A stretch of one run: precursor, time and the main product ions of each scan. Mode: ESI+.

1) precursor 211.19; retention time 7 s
{62.63, 100} {80.67, 5} {82.63, 31} {145.96, 4} {146.96, 9} {150.95, 4} {165.99, 18} {166.93, 8} {167.96, 9} {169.00, 5} {182.03, 5} {183.07, 14} {191.92, 8} {192.87, 72} {193.93, 12} {195.02, 17}

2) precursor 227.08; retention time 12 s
{90.78, 6} {98.68, 7} {158.78, 95} {166.93, 7} {180.87, 62} {181.96, 8} {182.95, 4} {199.02, 4} {207.96, 11} {208.97, 100} {209.97, 22} {210.92, 15} {212.93, 4}

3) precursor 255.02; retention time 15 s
{80.68, 5} {138.76, 4} {194.06, 20} {195.02, 16} {196.71, 100} {237.01, 15}

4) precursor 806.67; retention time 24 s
{622.41, 11} {623.51, 6} {680.39, 7} {686.53, 3} {687.88, 8} {688.66, 10} {689.60, 6} {690.38, 16} {738.35, 17} {745.34, 12} {746.36, 100} {747.43, 41} {748.53, 9} {769.13, 3} {770.10, 7} {787.27, 10} {788.26, 11} {789.30, 4}

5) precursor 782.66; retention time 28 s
{546.52, 4} {548.46, 9} {550.59, 6} {662.44, 7} {664.37, 67} {666.35, 100} {714.40, 4} {722.42, 17} {723.45, 4} {724.33, 38} {763.33, 6} {764.37, 7}

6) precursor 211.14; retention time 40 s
{62.66, 100} {80.77, 3} {82.63, 33} {145.92, 7} {146.85, 9} {150.03, 4} {150.98, 4} {165.96, 15} {166.92, 7} {167.98, 7} {169.02, 3} {182.09, 5} {183.03, 14} {184.00, 4} {191.88, 12} {192.88, 78} {193.97, 10} {194.92, 9}

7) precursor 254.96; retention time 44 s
{80.67, 5} {138.73, 4} {194.05, 20} {195.02, 16} {196.06, 3} {196.69, 100} {237.01, 16}

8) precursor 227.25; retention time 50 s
{90.83, 5} {98.74, 5} {158.80, 76} {166.92, 6} {180.89, 72} {181.99, 8} {183.00, 3} {199.05, 3} {207.99, 5} {208.94, 100} {209.95, 22} {210.94, 17} {212.97, 3}

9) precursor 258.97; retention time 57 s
{80.68, 6} {82.71, 5} {140.74, 6} {198.75, 100} {199.87, 20} {200.72, 100} {240.00, 4} {240.96, 8}

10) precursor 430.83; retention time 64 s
{196.75, 42} {198.75, 35} {254.74, 6} {256.83, 9} {311.11, 14} {311.82, 4} {312.67, 57} {313.95, 11} {314.71, 100} {315.92, 11} {362.89, 6} {369.92, 7} {370.79, 21} {371.91, 14} {372.70, 95} {373.94, 11} {384.99, 4} {386.10, 5} {387.08, 9} {388.10, 4} {394.02, 5} {394.99, 7} {402.11, 3} {412.06, 16} {413.02, 26} {414.04, 11}

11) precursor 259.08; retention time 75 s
{80.67, 6} {82.67, 6} {140.72, 6} {198.77, 99} {199.88, 13} {200.74, 100} {240.94, 8} {242.03, 3}

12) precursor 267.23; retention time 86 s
{118.78, 9} {120.79, 4} {150.79, 10} {198.76, 87} {202.94, 100} {203.95, 9} {206.77, 25} {208.78, 48} {219.90, 58} {220.93, 8} {248.00, 20} {248.95, 34} {249.96, 16} {250.91, 43} {251.92, 12} {252.87, 12} {253.95, 3} {266.95, 4}

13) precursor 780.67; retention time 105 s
{546.47, 8} {548.52, 7} {660.46, 3} {661.97, 9} {662.48, 31} {664.33, 100} {720.39, 8} {721.40, 7} {722.36, 33} {761.14, 4} {762.12, 5} {763.18, 3}

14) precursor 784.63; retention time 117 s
{548.51, 7} {550.47, 11} {552.62, 4} {664.39, 17} {665.63, 6} {666.40, 100} {667.83, 15} {668.45, 92} {716.38, 4} {724.35, 21} {725.35, 3} {726.32, 45} {747.78, 3} {765.28, 8} {766.23, 6} {767.22, 4}

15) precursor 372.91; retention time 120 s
{254.69, 50} {256.73, 100} {311.94, 3} {312.94, 8} {313.95, 17} {314.94, 15} {316.05, 5} {328.03, 7} {328.97, 5} {330.07, 6} {354.03, 9} {355.03, 12} {356.07, 10}

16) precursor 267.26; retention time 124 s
{118.86, 8} {120.85, 5} {150.84, 9} {198.76, 82} {202.96, 100} {204.05, 9} {206.78, 22} {208.78, 47} {219.91, 53} {220.93, 8} {248.03, 21} {248.99, 26} {249.98, 11} {250.86, 34} {251.84, 9} {252.85, 9}

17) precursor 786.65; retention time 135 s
{550.59, 8} {552.60, 10} {554.67, 4} {610.51, 3} {640.33, 4} {660.55, 7} {666.39, 24} {667.56, 7} {668.42, 100} {669.90, 32} {670.50, 69} {718.41, 14} {726.30, 24} {726.98, 4} {727.55, 4} {728.34, 48} {740.78, 3} {747.78, 4} {748.97, 4} {749.66, 4} {750.93, 4} {763.28, 3} {766.98, 5} {767.57, 8} {768.31, 10} {769.19, 8}

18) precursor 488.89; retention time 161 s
{196.73, 4} {254.72, 36} {256.71, 36} {370.62, 41} {371.91, 7} {372.66, 100} {420.83, 5} {428.82, 7} {429.98, 7} {430.74, 23} {452.95, 4} {470.11, 6} {471.09, 9} {472.12, 3}

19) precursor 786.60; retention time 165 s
{550.60, 7} {552.52, 9} {554.38, 4} {610.60, 3} {640.33, 3} {660.36, 7} {666.43, 24} {668.37, 100} {669.92, 29} {670.51, 62} {718.41, 14} {726.11, 16} {726.62, 10} {727.29, 4} {728.28, 41} {749.57, 5} {750.46, 9} {767.25, 10} {768.26, 11} {769.26, 6}

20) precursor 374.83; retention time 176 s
{219.12, 3} {254.72, 14} {256.74, 100} {257.90, 6} {258.71, 79} {306.87, 4} {313.89, 6} {314.86, 7} {316.02, 16} {316.81, 15} {330.12, 7} {330.99, 6} {356.11, 10} {357.13, 8} {358.10, 6}

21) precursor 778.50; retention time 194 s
{544.62, 6} {546.47, 8} {659.57, 3} {660.43, 26} {661.60, 7} {662.41, 100} {710.55, 5} {718.35, 6} {719.30, 5} {720.34, 32} {724.44, 4} {741.85, 4} {742.82, 4} {759.16, 7} {760.21, 6}

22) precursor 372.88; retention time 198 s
{254.71, 50} {256.72, 100} {312.91, 5} {313.92, 8} {314.81, 14} {328.08, 3} {329.05, 3} {354.02, 4} {355.12, 7} {356.07, 4}

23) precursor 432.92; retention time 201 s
{196.82, 29} {198.72, 61} {200.79, 13} {226.05, 4} {244.87, 5} {256.75, 14} {258.81, 8} {312.66, 12} {313.95, 8} {314.71, 96} {315.91, 32} {316.72, 92} {317.93, 13} {364.96, 7} {372.43, 33} {373.00, 16} {373.98, 30} {374.71, 100} {376.00, 15} {388.11, 7} {389.05, 6} {390.18, 7} {396.07, 8} {397.02, 6} {403.26, 5} {414.06, 18} {415.07, 18} {416.16, 24}

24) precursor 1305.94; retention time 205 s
{956.25, 11} {1072.22, 11} {1130.09, 26} {1132.11, 22} {1186.04, 36} {1188.04, 95} {1190.06, 83} {1236.10, 6} {1238.10, 6} {1244.14, 9} {1245.98, 94} {1247.97, 100} {1252.45, 7} {1259.23, 5} {1268.09, 7} {1268.61, 19} {1269.27, 15} {1270.85, 17} {1271.78, 4} {1275.27, 5} {1276.41, 4} {1278.14, 4} {1281.47, 13} {1282.32, 12} {1283.27, 5} {1286.00, 26} {1286.94, 11} {1287.54, 6}

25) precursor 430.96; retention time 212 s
{196.78, 28} {198.81, 20} {312.78, 32} {314.79, 100} {370.64, 8} {372.73, 73}

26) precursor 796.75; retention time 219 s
{560.76, 4} {562.61, 9} {564.58, 9} {660.60, 3} {668.38, 3} {670.54, 11} {676.55, 5} {677.81, 27} {678.52, 59} {679.96, 62} {680.57, 100} {681.56, 7} {728.36, 31} {736.50, 19} {737.41, 20} {738.35, 55} {739.63, 8} {750.58, 6} {752.45, 3} {753.16, 6} {759.64, 5} {760.49, 14} {777.34, 14} {778.27, 22} {779.23, 10}

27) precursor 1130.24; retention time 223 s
{780.32, 9} {1012.24, 35} {1013.41, 40} {1014.22, 90} {1062.44, 16} {1072.05, 51} {1079.91, 6} {1084.41, 13} {1092.45, 5} {1094.45, 17} {1095.32, 15} {1096.54, 20} {1098.82, 4} {1100.82, 4} {1104.04, 12} {1105.73, 31} {1107.41, 28} {1110.68, 100} {1111.58, 34} {1112.65, 19}

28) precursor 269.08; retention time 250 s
{250.03, 5} {250.97, 8} {251.91, 22} {252.88, 100} {253.86, 25} {254.81, 20} {255.84, 5}

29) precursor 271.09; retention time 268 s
{252.04, 7} {253.00, 12} {253.89, 100} {254.86, 93} {255.87, 23} {256.94, 10}

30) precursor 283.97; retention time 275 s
{264.97, 55} {265.97, 54} {266.96, 100} {267.98, 30} {268.91, 71}

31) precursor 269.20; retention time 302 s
{210.90, 4} {249.93, 4} {250.93, 8} {251.93, 22} {252.88, 100} {253.89, 29} {254.85, 18} {255.86, 6}

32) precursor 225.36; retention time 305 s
{206.95, 11} {208.91, 100} {209.91, 12} {210.88, 38} {211.96, 3}

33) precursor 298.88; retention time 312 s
{164.91, 4} {180.85, 27} {186.83, 3} {226.95, 4} {238.86, 7} {239.88, 5} {240.91, 13} {241.94, 4} {254.07, 4} {254.95, 7} {256.01, 3} {262.93, 4} {279.98, 19} {280.98, 100} {282.03, 10} {283.08, 4}

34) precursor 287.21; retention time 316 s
{226.99, 7} {228.89, 6} {242.89, 5} {244.04, 3} {268.04, 6} {268.97, 27} {269.94, 19} {270.90, 100} {271.98, 9}

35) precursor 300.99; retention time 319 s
{170.87, 3} {174.96, 4} {181.01, 14} {181.99, 5} {184.82, 4} {203.04, 4} {232.92, 12} {240.87, 10} {241.97, 18} {242.94, 35} {243.95, 9} {253.08, 6} {254.00, 5} {256.01, 9} {257.02, 26} {258.09, 8} {259.00, 8} {272.14, 7} {282.05, 45} {283.04, 100} {284.04, 34}

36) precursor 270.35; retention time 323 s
{134.92, 14} {211.01, 9} {212.99, 5} {252.00, 16} {252.98, 47} {253.88, 100} {254.84, 86} {255.90, 11} {256.90, 12}

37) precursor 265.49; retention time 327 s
{196.85, 12} {206.85, 6} {219.93, 8} {246.92, 3} {247.98, 6} {248.91, 100} {249.89, 25} {250.89, 37} {251.96, 5} {252.94, 7}

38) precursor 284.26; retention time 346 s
{265.98, 10} {266.94, 11} {267.98, 5} {268.87, 100}

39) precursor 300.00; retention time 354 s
{180.96, 9} {242.88, 12} {257.04, 7} {280.98, 52} {281.99, 100} {283.10, 5}

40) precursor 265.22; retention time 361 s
{248.91, 100} {249.91, 22} {250.89, 20} {251.97, 5}

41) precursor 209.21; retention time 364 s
{190.87, 100} {191.97, 18} {192.90, 28} {193.98, 15} {208.89, 19}

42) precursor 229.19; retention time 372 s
{210.84, 100} {211.84, 10} {212.85, 33} {228.92, 12}

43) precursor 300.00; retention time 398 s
{164.89, 11} {242.86, 3} {280.98, 63} {281.97, 100} {283.12, 7}

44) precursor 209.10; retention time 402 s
{80.69, 10} {82.79, 6} {181.02, 4} {190.88, 100} {191.87, 22} {192.82, 39} {193.92, 10} {208.94, 23}

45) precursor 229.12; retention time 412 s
{210.85, 100} {212.02, 7} {212.86, 30} {228.93, 11}

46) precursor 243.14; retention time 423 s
{212.90, 6} {224.88, 100} {225.91, 20} {226.98, 24} {230.95, 5} {242.95, 12}

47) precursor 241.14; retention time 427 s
{222.99, 18} {223.96, 4} {224.84, 100} {225.91, 21}

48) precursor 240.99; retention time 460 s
{212.13, 4} {222.91, 15} {223.95, 4} {224.79, 100} {225.88, 27}

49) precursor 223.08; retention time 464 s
{72.86, 18} {96.82, 13} {162.91, 7} {164.87, 32} {178.96, 8} {192.97, 16} {194.98, 23} {196.95, 9} {204.84, 100} {205.94, 25} {207.00, 91} {208.01, 17} {208.98, 26} {210.92, 36} {212.95, 9} {222.90, 20}

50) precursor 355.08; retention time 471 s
{266.94, 100} {267.99, 22} {268.96, 5} {284.92, 89} {285.94, 25} {339.02, 7}

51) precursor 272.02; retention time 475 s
{254.82, 100} {255.97, 18} {256.85, 17}

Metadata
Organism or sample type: Geotrichum candidum
Instrument: LTQ FT
Preparation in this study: Microbial colonies sampled directly with a Prosolia flow-probe liquid microjunction surface sampling; MS1 acquisition on LTQ FT.
Sample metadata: method: flow-probe liquid microjunction sampling, LTQ FT, MS1; strain: BW237D; material: microbial culture
Project: 40 Microbial Strains Worldwide Real-Time Metabolomics Using Flow-Probe Raw Thermo Files
